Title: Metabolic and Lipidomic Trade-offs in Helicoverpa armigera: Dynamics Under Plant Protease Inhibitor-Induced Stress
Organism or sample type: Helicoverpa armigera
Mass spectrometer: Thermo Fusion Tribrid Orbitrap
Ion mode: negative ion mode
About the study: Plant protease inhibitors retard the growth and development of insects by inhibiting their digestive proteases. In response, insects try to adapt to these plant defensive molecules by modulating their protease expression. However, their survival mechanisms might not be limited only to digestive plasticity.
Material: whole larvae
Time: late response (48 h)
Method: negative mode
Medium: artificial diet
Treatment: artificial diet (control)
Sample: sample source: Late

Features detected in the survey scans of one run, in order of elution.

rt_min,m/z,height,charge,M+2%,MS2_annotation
0.07,336.8587,2.0e5,-,-,
0.07,326.8299,1.2e5,-,-,
0.07,258.9159,9.6e4,-,-,
0.09,326.9032,1.7e5,-,-,
0.11,394.8906,3.7e5,-,-,
0.42,520.9101,1.5e5,-,-,
0.45,384.9352,1.7e5,1,-,
0.46,452.9227,2.0e5,1,4,
0.46,588.8977,1.2e5,1,5,
0.49,316.9477,1.9e5,-,-,
0.55,359.0984,2.2e6,-,-,
0.55,391.1019,6.4e5,-,-,
0.55,377.0861,2.7e5,-,-,
0.55,393.0989,2.1e5,-,-,
0.55,337.0779,2.0e5,-,-,C12H17O11-
0.55,553.1552,1.2e5,-,-,C19H34ClO16-
0.55,307.0674,9.5e4,-,-,
0.58,349.0705,4.5e6,1,32,
0.58,401.1309,1.4e6,1,-,
0.58,441.0062,1.1e6,-,-,
0.58,279.0394,8.5e5,-,-,
0.58,370.9752,8.1e5,-,-,
0.58,393.0601,5.3e5,1,-,C14H18O11P-
0.58,376.0892,5.1e5,-,-,
0.58,256.0598,3.3e5,-,-,
0.58,387.1152,3.0e5,1,-,
0.58,281.0365,2.7e5,-,-,
0.58,563.1842,1.9e5,1,-,
0.58,355.1257,1.6e5,-,-,
0.58,438.2004,1.3e5,1,-,
0.58,360.7142,1.1e5,-,-,
0.58,362.7144,1.0e5,-,-,
0.58,511.1236,9.5e4,-,-,
0.61,427.0868,5.3e6,1,3,
0.61,372.0766,1.8e6,1,4,
0.61,302.1016,9.2e5,1,2,Glycero-3-phosphocholine; C8H20NO6P [M+HCOO]-
0.61,357.0569,5.9e5,-,-,
0.61,302.0458,4.9e5,-,-,
0.61,253.9997,3.5e5,-,-,
0.61,431.1203,3.5e5,1,-,
0.61,521.1527,3.2e5,1,-,C21H29O15-
0.61,267.0740,3.1e5,-,-,
0.61,293.0496,2.7e5,-,-,
0.61,334.0762,2.4e5,-,-,
0.61,242.0803,2.1e5,-,-,C7H17NO6P-
0.61,443.0815,1.8e5,-,-,
0.61,329.1724,1.7e5,-,-,
0.61,292.0728,1.5e5,-,-,
0.61,388.0718,1.3e5,-,-,
0.61,483.2378,1.3e5,1,-,
0.61,491.1420,1.3e5,1,-,
0.61,444.1247,1.3e5,-,-,
0.61,282.0849,1.1e5,-,-,
0.61,305.0884,1.1e5,-,-,
0.61,341.1095,1.1e5,-,-,
0.61,292.1408,9.8e4,-,-,
0.61,437.1704,9.6e4,-,-,
0.61,323.0292,9.0e4,-,-,
0.64,264.0286,1.1e6,1,7,
0.64,329.0885,1.1e6,1,-,
0.64,459.1633,6.0e5,1,26,
0.64,442.1366,3.4e5,1,-,
0.64,289.0685,3.1e5,1,17,
0.64,243.0628,3.0e5,1,-,
0.64,478.1402,2.2e5,1,-,
0.64,461.1314,2.0e5,1,20,C19H25O13-
0.64,298.1150,2.0e5,-,-,
0.64,347.9902,1.9e5,-,-,
0.64,364.0919,1.7e5,-,-,
0.64,532.2792,1.7e5,1,-,
0.64,399.0974,1.7e5,-,-,
0.64,229.0237,1.7e5,-,-,
0.64,485.0928,1.6e5,-,-,
0.64,377.1362,1.6e5,1,-,
0.64,259.1305,1.6e5,-,-,
0.64,325.1260,1.3e5,-,-,
0.64,312.9854,1.2e5,-,-,
0.64,386.0632,1.1e5,-,-,
0.64,362.1200,1.1e5,-,-,
0.64,266.0887,1.1e5,-,-,
0.64,395.1943,9.6e4,1,-,
0.64,339.1417,9.5e4,-,-,
0.67,359.0996,2.5e7,1,3,
0.67,432.1522,1.8e6,1,-,
0.67,443.0610,4.1e5,1,-,
0.67,313.0937,3.6e5,1,-,
0.67,418.1367,3.4e5,1,-,
0.67,444.1887,3.0e5,-,-,
0.67,421.1375,2.9e5,1,-,
0.67,296.8830,2.2e5,-,-,
0.67,478.1732,2.1e5,1,-,
0.67,269.0885,1.7e5,-,-,
0.67,299.0446,1.5e5,-,-,
0.67,527.0228,1.3e5,-,-,
0.67,457.2932,1.2e5,1,-,
0.67,310.1152,1.1e5,-,-,
0.67,396.9470,1.1e5,-,-,
0.67,380.8445,1.1e5,3,-,
0.67,431.9519,1.0e5,-,-,
0.70,403.1257,4.4e6,1,3,
0.70,375.1317,2.3e5,1,-,
0.70,436.1260,2.0e5,1,-,
0.70,294.1566,1.7e5,-,-,
0.70,333.0947,1.6e5,-,-,
0.70,417.1412,9.6e4,-,-,
0.70,444.1523,9.4e4,1,-,
0.70,472.1838,9.3e4,-,-,
0.73,409.2005,4.9e5,1,-,
0.73,393.1777,2.1e5,-,-,
0.73,433.1362,1.9e5,1,-,
0.73,421.1878,1.7e5,1,-,
0.73,537.2934,1.3e5,1,-,
0.73,481.1365,1.2e5,-,-,
0.73,419.1209,1.2e5,1,-,
0.73,335.1718,1.1e5,-,-,
0.73,317.1975,1.1e5,1,-,C16H29O6-
0.76,343.2133,9.3e5,1,1,C18H31O6-
0.76,514.2857,6.1e5,1,4,
0.76,391.1901,4.3e5,1,4,
0.76,491.2875,3.7e5,1,-,C24H43O10-
0.76,468.1635,2.9e5,1,-,
0.76,361.1499,2.4e5,1,-,
0.76,445.1725,1.6e5,-,-,
0.76,335.0780,1.5e5,-,-,C16H15O8-
0.79,301.0724,3.8e6,1,-,C16H13O6-
0.79,273.1714,8.0e5,1,-,
0.79,987.5204,2.6e5,1,17,
0.79,418.2820,2.6e5,1,-,C21H40NO7-
0.79,275.1870,2.6e5,1,-,C14H27O5-
0.79,341.1976,2.3e5,1,-,C18H29O6-
0.79,439.2824,1.2e5,1,-,C23H39N2O6-
0.79,271.1558,1.2e5,-,-,C14H23O5-
0.82,393.2056,1.2e6,1,-,C18H34O7P-
0.82,325.2033,8.4e5,1,2,C18H29O5-
0.82,403.2709,4.1e5,1,-,C21H39O7-
0.82,347.2444,3.8e5,1,-,C18H35O6-
0.82,331.2400,3.4e5,1,-,
0.82,301.2023,3.4e5,1,-,
0.82,299.1872,1.4e5,1,-,C16H27O5-
0.82,359.2075,1.4e5,1,-,
0.82,303.2181,1.2e5,1,-,
0.82,323.1876,1.2e5,-,-,C18H27O5-
0.85,345.2288,1.2e6,1,2,C18H33O6-
0.85,413.1957,5.1e5,1,6,
0.85,512.3008,1.6e5,1,-,
0.85,267.0669,1.2e5,1,-,
0.88,441.2981,5.4e5,1,4,C23H41N2O6-
0.88,697.4324,1.7e5,1,-,
0.91,329.2344,3.1e7,1,-,
0.91,331.2469,6.5e6,1,2,
0.91,327.2199,3.1e6,1,19,C18H31O5-
0.91,659.4762,1.7e6,1,-,
0.91,661.4924,6.2e5,1,5,
0.91,464.3029,5.1e5,1,4,
0.91,657.4608,3.8e5,1,-,
0.91,498.2909,3.0e5,1,7,
0.91,484.3041,1.7e5,1,-,
0.91,675.4714,1.2e5,1,-,
0.91,655.4452,1.0e5,1,-,C36H63O10-
0.91,371.2084,1.0e5,1,-,C19H31O7-
0.95,257.1763,1.2e6,1,-,C14H25O4-
0.95,475.2923,5.9e5,1,4,C24H43O9-
0.95,255.1608,4.7e5,1,-,C14H23O4-
0.95,397.2215,3.7e5,1,-,
0.95,315.2184,2.6e5,1,-,C17H31O5-
0.95,395.2211,2.1e5,1,-,C18H36O7P-
0.95,399.2872,2.0e5,1,-,C21H39N2O5-
0.95,681.4581,1.8e5,1,-,
0.95,365.2106,1.8e5,1,31,
0.95,473.2768,1.8e5,1,-,
0.95,587.4184,1.3e5,1,-,
0.95,370.2064,1.2e5,-,-,
0.95,307.1921,1.1e5,1,-,
0.95,355.2131,1.0e5,1,-,C19H31O6-
0.97,375.1948,1.7e5,1,-,
0.97,641.4655,1.0e5,1,-,
0.97,291.1972,9.0e4,1,-,C18H27O3-
1.00,325.1459,2.9e5,1,-,
1.00,400.2710,1.9e5,1,-,
1.03,313.2025,1.6e5,1,-,C17H29O5-
1.03,443.3133,1.1e5,1,-,C23H43N2O6-
1.03,492.2739,9.9e4,1,-,
1.06,283.1919,2.2e5,1,-,C16H27O4-
1.06,534.2285,1.9e5,1,-,
1.06,420.2510,1.4e5,1,-,
1.06,331.1916,1.0e5,1,-,
1.09,285.2074,4.3e5,1,-,
1.09,377.2102,4.0e5,1,-,C18H34O6P-
1.09,425.3026,2.3e5,1,4,C23H41N2O5-
1.09,402.2864,2.2e5,1,-,
1.09,457.2813,1.9e5,1,-,C24H41O8-
1.09,398.2550,1.5e5,1,-,
1.09,477.3074,1.4e5,1,-,C24H45O9-
1.12,395.2441,1.8e6,1,3,
1.12,259.1917,4.8e5,1,-,
1.12,433.2809,3.3e5,1,5,
1.12,431.2209,3.0e5,1,31,
1.12,441.2498,2.0e5,1,-,C23H37O8-
1.12,431.2654,1.0e5,1,-,
1.12,393.2286,1.0e5,1,-,
1.12,485.2762,1.0e5,1,-,
1.15,293.1760,3.4e5,1,-,
1.15,429.2497,1.5e5,1,-,
1.18,299.2229,1.4e5,1,-,
1.21,463.2705,6.3e5,1,5,
1.24,311.2236,6.0e6,1,-,C18H31O4-
1.24,431.1842,7.1e5,1,2,
1.24,423.2868,4.8e5,1,4,C23H39N2O5-
1.24,617.2740,3.4e5,1,8,LPI 20:5; C29H47O12P [M-H]-
1.24,459.2968,2.7e5,1,5,C24H43O8-
1.24,448.3072,2.4e5,1,-,
1.24,379.2105,1.9e5,1,-,C19H32NaO6-
1.24,421.1556,1.1e5,1,30,
1.24,453.2862,9.3e4,1,-,
1.27,593.2740,1.2e6,1,6,LPI 18:3; C27H47O12P [M-H]-
1.27,265.1481,6.0e5,1,4,
1.27,423.2759,1.3e5,1,-,
1.35,542.2531,2.5e5,1,8,
1.35,287.2230,1.9e5,1,-,C16H31O4-
1.38,518.2530,5.4e5,1,5,C24H41NO9P-
1.41,313.2387,3.0e7,1,2,C18H33O4-
1.41,627.4852,1.4e6,1,9,C36H67O8-
1.41,297.1533,1.1e6,1,5,C16H25O3S-
1.41,381.2262,8.4e5,1,2,C19H34NaO6-
1.41,649.4672,4.2e5,1,7,C36H66NaO8-
1.41,349.2153,4.0e5,1,32,
1.41,390.2402,2.5e5,1,-,
1.41,625.4697,2.1e5,1,-,
1.41,341.2335,1.7e5,1,-,C19H33O5-
1.41,661.2769,1.6e5,1,-,
1.41,397.2000,1.3e5,1,7,
1.41,704.4871,1.2e5,1,9,
1.41,623.4540,1.1e5,1,-,
1.41,611.3997,9.3e4,1,-,
1.41,550.2235,9.3e4,1,-,
1.44,309.2081,1.2e6,1,-,C18H29O4-
1.44,313.2314,3.0e5,1,-,
1.44,449.2138,2.1e5,1,-,
1.44,505.2580,1.2e5,1,-,LPG 18:3; C24H43O9P [M-H]-
1.49,569.2739,3.5e5,1,6,LPI 16:1; C25H47O12P [M-H]-
1.52,536.2999,1.7e5,1,5,C25H47NO9P-
1.55,494.2530,5.0e5,1,4,C22H41NO9P-
1.58,425.3024,2.3e5,1,-,C23H41N2O5-
1.58,293.2125,1.7e5,1,-,C18H29O3-
1.58,641.4645,1.1e5,1,10,
1.58,269.2124,1.1e5,1,-,C16H29O3-
1.58,309.1749,1.1e5,1,-,
1.61,663.2772,3.0e5,1,6,
1.61,731.2649,9.7e4,1,-,
1.64,595.2899,7.5e6,1,6,
1.67,586.3161,1.2e5,1,-,LPC 20:5; C28H48NO7P [M+HCOO]-
1.70,498.2631,3.3e5,1,6,LPE 20:5; C25H42NO7P [M-H]-
1.70,630.3031,1.2e5,1,-,C28H50NNaO11P-
1.73,520.2687,8.6e6,1,5,C24H43NO9P-
1.73,474.2631,8.2e6,1,3,
1.73,562.3157,3.2e6,1,6,
1.73,311.1691,2.3e6,1,4,C17H27O3S-
1.73,476.2776,1.0e6,1,4,
1.73,610.2379,1.9e5,-,-,
1.76,295.2280,2.8e6,1,2,C18H31O3-
1.76,542.2505,5.4e5,1,-,
1.79,351.2309,2.1e5,1,37,
1.79,631.5165,1.7e5,1,-,
1.79,790.5252,1.0e5,1,10,
1.82,315.2541,6.9e6,1,2,
1.82,512.2999,2.9e5,1,4,LPC 14:0; C22H46NO7P [M+HCOO]-
1.82,383.2418,1.9e5,1,-,C19H36NaO6-
1.85,550.3155,3.9e5,1,5,LPC 17:2; C25H48NO7P [M+HCOO]-
1.85,483.3330,1.9e5,1,4,C27H47O7-
1.85,405.2762,9.6e4,1,8,
1.88,507.2732,1.3e6,1,5,
1.88,355.2604,9.8e5,1,2,C19H35N2O4-
1.88,462.2631,1.3e5,-,-,LPE 17:2; C22H42NO7P [M-H]-
1.88,485.0690,1.3e5,1,-,
1.91,321.2200,1.1e5,1,-,C16H34O4P-
1.94,367.2603,2.2e5,1,4,
1.94,271.2280,1.1e5,1,-,
1.97,518.2895,1.5e5,1,-,
2.00,538.3155,3.5e6,1,5,
2.03,450.2628,1.6e6,1,3,
2.03,606.3031,2.1e5,1,6,
2.03,293.1793,1.4e5,1,7,
2.03,674.2905,9.2e4,1,-,
2.05,571.2890,8.1e5,1,5,LPI 16:0; C25H49O12P [M-H]-
2.05,363.2153,1.2e5,1,-,
2.08,315.1966,1.6e5,1,-,
2.11,452.2782,8.4e5,1,3,C21H43NO7P-
2.14,325.1843,1.8e6,1,5,C18H29O3S-
2.14,293.2125,3.0e5,1,3,C18H29O3-
2.14,393.1718,9.1e4,1,-,C19H30NaO5S-
2.17,381.2759,2.8e5,1,-,
2.17,526.3157,9.0e4,-,-,
2.20,447.2526,3.9e5,1,4,
2.20,700.3066,2.1e5,1,-,
2.23,476.2783,1.6e7,-,-,
2.29,564.3338,6.9e7,1,6,C26H50NO7P [M+HCOO]-
2.29,476.2809,5.9e7,1,4,C23H44NO7P [M-H]-
2.29,995.6138,2.9e6,1,17,
2.29,597.3063,2.4e6,1,6,LPI 18:1; C27H51O12P [M-H]-
2.29,1083.6658,1.9e6,1,23,
2.29,632.3196,7.9e5,1,7,C28H52NNaO11P-
2.29,504.3107,5.6e5,1,4,C25H47NO7P-
2.29,554.3044,2.2e5,1,41,
2.29,1063.6016,2.1e5,1,-,
2.29,588.3074,1.4e5,1,-,
2.29,279.2336,1.4e5,1,-,
2.29,565.3048,1.3e5,1,-,
2.29,477.2595,1.0e5,1,-,
2.29,1151.6541,1.0e5,1,35,
2.29,565.3574,9.7e4,-,-,
2.32,953.5670,1.1e6,1,16,
2.32,564.3235,7.4e5,-,-,
2.32,564.3148,4.4e5,-,-,
2.32,476.2614,3.2e5,1,4,
2.35,476.2658,3.6e5,1,4,
2.35,1041.6201,1.1e5,1,15,
2.35,479.2959,1.1e5,1,-,
2.41,522.2850,2.6e6,1,5,C24H45NO9P-
2.44,369.2769,1.1e5,1,-,C20H37N2O4-
2.44,975.5491,9.4e4,1,-,
2.47,407.2927,3.7e6,1,3,C23H40N2O4 [M-H]-
2.47,297.2441,1.0e6,1,2,C18H33O3-
2.47,884.5809,2.4e5,1,19,
2.47,926.6279,9.3e4,1,19,
2.50,485.2829,5.5e6,1,6,
2.50,596.3358,1.1e5,1,9,
2.56,552.3324,2.4e5,1,5,
2.62,464.2793,9.6e4,1,-,LPE 17:1; C22H44NO7P [M-H]-
2.65,544.2670,6.7e5,1,-,
2.65,509.2890,6.3e5,1,4,
2.68,612.2538,2.4e5,1,5,
2.68,700.3069,1.6e5,1,8,
2.73,680.2414,1.1e5,1,-,
2.82,339.2000,5.3e5,1,5,
2.82,561.3289,2.1e5,1,7,
2.82,581.3153,1.0e5,1,8,
2.97,540.3312,5.0e6,1,5,
2.97,608.3180,3.3e5,1,6,
3.00,676.3058,1.7e5,1,-,
3.00,744.2935,9.4e4,1,10,
3.15,383.2916,2.9e6,1,3,C21H39N2O4-
3.15,451.2790,2.2e5,-,-,
3.15,519.2665,1.0e5,-,-,
3.21,770.3094,1.4e5,1,-,
3.21,449.2682,9.9e4,1,-,C22H42O7P-
3.21,347.1717,9.1e4,1,-,
3.30,566.3490,4.3e7,1,6,C26H52NO7P [M+HCOO]-
3.30,452.2792,1.8e6,1,3,
3.30,1087.6967,1.1e6,1,21,
3.30,634.3347,1.0e6,1,6,C28H54NNaO11P-
3.30,506.3261,3.2e5,1,3,
3.30,556.3194,2.2e5,1,27,C26H52ClNO7P-
3.30,1155.6843,1.7e5,1,24,
3.30,564.3367,1.2e5,-,-,
3.30,1061.6814,1.1e5,1,16,
3.30,567.3207,9.1e4,1,-,
3.32,973.6294,1.2e5,1,19,
3.32,478.3161,1.1e5,1,-,
3.35,478.2955,2.5e7,1,4,
3.35,999.6445,9.8e5,1,16,
3.38,957.5976,2.4e5,1,14,
3.41,1067.6315,1.4e5,1,19,
3.47,546.2822,6.2e5,1,4,
3.47,336.2550,1.1e5,1,-,
3.56,409.3076,3.5e6,1,3,C23H41N2O4-
3.56,702.3221,3.2e5,1,-,
3.59,299.2594,1.8e5,1,-,
3.59,477.2975,1.1e5,-,-,
3.73,592.3623,2.1e5,1,7,LPC 20:2; C28H54NO7P [M+HCOO]-
3.79,614.2693,2.2e5,1,6,
3.79,368.2805,1.6e5,1,-,
3.79,770.3093,1.2e5,1,9,
3.79,395.2439,1.0e5,1,-,
3.82,358.2519,1.2e5,1,31,
3.85,682.2567,1.2e5,1,9,
3.85,599.3205,1.1e5,1,8,LPI 18:0; C27H53O12P [M-H]-
3.88,554.3465,1.2e5,1,-,
3.91,269.2122,2.2e5,1,-,C16H29O3-
3.94,295.2277,3.0e5,1,-,C18H31O3-
4.06,563.3439,2.8e5,1,6,
4.35,485.2825,4.8e5,1,-,
4.35,389.2463,3.1e5,1,33,
4.35,399.2750,3.0e5,1,4,
4.35,462.2990,1.1e5,1,3,C23H45NO6P-
4.74,338.2700,1.1e5,1,-,
4.77,653.4062,4.1e5,1,-,
4.77,621.3279,2.8e5,1,9,
4.83,568.3623,7.9e5,1,6,
4.89,694.3989,1.6e5,1,-,
4.89,770.4185,1.1e5,-,-,
4.95,271.2280,5.6e5,1,-,C16H31O3-
4.95,815.4049,4.0e5,1,18,
4.98,701.4277,3.9e6,1,11,C40H61O10-
4.98,655.4221,1.6e6,1,10,C39H59O8-
4.98,691.3991,1.3e6,1,28,
4.98,718.4176,3.5e5,1,12,
4.98,795.2743,3.3e5,1,12,
4.98,769.4150,2.4e5,-,-,C41H60F3O10-
4.98,783.3346,1.6e5,1,8,
5.01,485.2828,4.5e5,1,5,
